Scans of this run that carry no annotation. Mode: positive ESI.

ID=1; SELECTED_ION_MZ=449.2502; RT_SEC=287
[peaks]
449.249: 999
447.273: 795
447.234: 656
245.140: 556
121.101: 552
147.115: 544
429.243: 544
251.173: 494
127.110: 424
247.126: 424

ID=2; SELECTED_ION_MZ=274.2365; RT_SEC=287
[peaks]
274.240: 999
256.226: 648
195.136: 332
255.163: 332
218.060: 266
165.041: 263
217.133: 260
139.076: 244
261.114: 241
87.079: 238

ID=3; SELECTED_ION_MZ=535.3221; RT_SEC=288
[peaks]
535.323: 999
533.312: 610
265.141: 211
519.326: 184
233.128: 177
517.276: 170
517.302: 169
477.278: 168
335.182: 157
249.148: 141

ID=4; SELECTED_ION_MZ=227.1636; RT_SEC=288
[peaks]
209.150: 999
151.110: 962
123.077: 889
127.112: 631
93.071: 625
227.166: 576
119.091: 509
210.159: 509
152.054: 478
173.095: 441

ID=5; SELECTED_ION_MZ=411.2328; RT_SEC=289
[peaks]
310.272: 999
272.177: 955
393.256: 893
411.233: 836
308.151: 788
109.101: 770
236.199: 695
223.129: 664
409.251: 629
310.148: 616

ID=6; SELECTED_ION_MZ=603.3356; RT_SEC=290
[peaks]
415.233: 999
227.126: 730
397.219: 549
171.100: 430
153.093: 390
145.099: 379
245.136: 363
601.334: 358
585.328: 345
567.313: 343

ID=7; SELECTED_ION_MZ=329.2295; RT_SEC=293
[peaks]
329.230: 999
327.139: 195
282.209: 176
209.117: 152
155.105: 135
107.083: 132
327.212: 123
307.124: 120
263.219: 110
167.109: 102

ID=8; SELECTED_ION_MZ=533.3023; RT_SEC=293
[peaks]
533.307: 999
531.292: 390
99.043: 263
184.074: 233
419.241: 224
115.075: 222
417.220: 211
104.104: 209
531.197: 206
531.329: 206

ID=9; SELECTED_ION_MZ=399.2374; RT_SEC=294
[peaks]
399.233: 999
211.132: 442
227.127: 436
397.190: 374
183.134: 244
193.125: 240
177.086: 219
397.246: 212
209.113: 203
97.102: 201

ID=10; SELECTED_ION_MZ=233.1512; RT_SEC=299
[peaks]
233.151: 999
172.096: 222
216.115: 90
193.133: 86
191.149: 80
215.163: 79
190.120: 78
156.984: 75
173.098: 71
203.086: 70

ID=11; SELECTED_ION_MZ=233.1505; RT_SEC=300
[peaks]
233.151: 999
172.098: 180
191.141: 67
221.103: 66
158.082: 63
97.068: 62
213.094: 62
88.043: 61
157.059: 60
216.138: 59

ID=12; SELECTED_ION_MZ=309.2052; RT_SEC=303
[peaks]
309.201: 999
235.075: 637
107.049: 544
291.192: 526
162.067: 501
293.210: 362
131.049: 340
149.059: 340
307.185: 340
185.093: 328

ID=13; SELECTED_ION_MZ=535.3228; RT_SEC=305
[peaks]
535.322: 999
533.309: 723
184.072: 497
518.324: 253
373.220: 215
104.105: 202
249.146: 201
516.323: 165
125.096: 164
374.220: 146

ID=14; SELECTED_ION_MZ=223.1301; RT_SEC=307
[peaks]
223.130: 999
177.057: 233
95.087: 211
133.040: 195
196.121: 170
211.079: 164
181.123: 157
109.098: 146
139.111: 146
212.106: 146

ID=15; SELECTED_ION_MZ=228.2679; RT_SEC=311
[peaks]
228.269: 999
209.156: 112
195.137: 97
95.085: 85
211.162: 85
151.111: 80
123.086: 48
191.182: 46
165.090: 43
171.108: 43

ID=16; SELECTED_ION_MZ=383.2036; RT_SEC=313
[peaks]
383.204: 999
365.229: 116
381.226: 113
121.099: 80
381.190: 76
147.117: 68
346.305: 66
367.251: 58
381.257: 57
133.102: 53

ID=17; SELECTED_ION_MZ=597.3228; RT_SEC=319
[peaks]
597.323: 999
595.309: 220
117.090: 138
227.131: 113
175.133: 102
409.216: 81
193.011: 79
155.102: 77
233.172: 76
577.376: 74

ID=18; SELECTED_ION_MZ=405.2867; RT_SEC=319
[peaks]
266.247: 999
302.223: 367
267.250: 321
405.285: 316
304.224: 158
403.287: 109
303.224: 69
99.079: 69
213.112: 62
334.274: 58

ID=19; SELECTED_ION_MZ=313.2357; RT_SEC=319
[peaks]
313.235: 999
277.213: 238
171.103: 201
295.224: 201
133.102: 182
125.096: 181
297.208: 156
97.099: 154
193.156: 146
109.102: 138

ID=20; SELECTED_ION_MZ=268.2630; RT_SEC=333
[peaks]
268.263: 999
251.201: 116
109.100: 96
211.203: 62
135.114: 58
223.213: 51
97.110: 44
107.084: 44
153.127: 40
195.139: 40

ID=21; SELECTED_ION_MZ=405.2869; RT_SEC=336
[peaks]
302.225: 999
266.247: 457
405.289: 242
303.227: 222
304.221: 145
267.253: 85

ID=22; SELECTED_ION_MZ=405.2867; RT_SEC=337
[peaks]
302.224: 999
266.247: 545
304.221: 366
405.287: 361
303.227: 225
267.250: 70
305.224: 43
238.213: 35
135.116: 31

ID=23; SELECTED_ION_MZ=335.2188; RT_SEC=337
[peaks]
335.220: 999
123.077: 67
319.225: 60
173.132: 48
318.234: 48
177.084: 44
267.257: 41
235.112: 40
301.223: 40
125.095: 39

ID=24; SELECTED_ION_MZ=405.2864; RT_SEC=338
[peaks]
302.225: 999
266.246: 721
405.287: 335
304.223: 226
267.248: 193
303.229: 190
268.261: 137
387.293: 91
238.216: 88
182.090: 78

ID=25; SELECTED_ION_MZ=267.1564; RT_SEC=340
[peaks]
267.155: 999
233.150: 119
249.184: 118
139.112: 111
99.041: 96
137.093: 94
97.098: 88
228.231: 85
209.113: 80
119.089: 79

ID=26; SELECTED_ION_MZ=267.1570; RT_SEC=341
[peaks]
267.158: 999
249.180: 140
250.186: 106
231.175: 94
155.141: 93
97.064: 82
239.208: 75
227.091: 63
99.077: 62
203.146: 60

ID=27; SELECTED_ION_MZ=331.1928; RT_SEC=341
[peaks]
331.190: 999
313.184: 819
91.057: 296
315.177: 282
268.254: 275
314.183: 225
211.146: 223
295.223: 212
314.232: 209
259.215: 189

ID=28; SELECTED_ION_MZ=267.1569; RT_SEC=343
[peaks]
267.157: 999
249.187: 249
250.189: 151
167.108: 148
195.135: 137
249.150: 130
251.199: 130
111.081: 118
137.146: 112
127.142: 100

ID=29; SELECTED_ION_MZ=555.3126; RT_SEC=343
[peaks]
555.313: 999
553.329: 119
279.202: 97
537.342: 88
95.083: 86
109.105: 77
291.196: 75
536.331: 73
206.160: 72
245.138: 71

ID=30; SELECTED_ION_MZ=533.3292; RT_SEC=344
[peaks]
429.247: 999
215.129: 780
515.319: 642
301.198: 583
430.250: 397
129.054: 384
516.322: 342
302.205: 273
111.043: 258
531.363: 254

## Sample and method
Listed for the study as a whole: Homo sapiens, environmental samples
Acquired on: maXis
Preparation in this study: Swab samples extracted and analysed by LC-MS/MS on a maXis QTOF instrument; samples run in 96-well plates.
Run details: material: house floor surface
Data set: Amazon skin and environmental samples
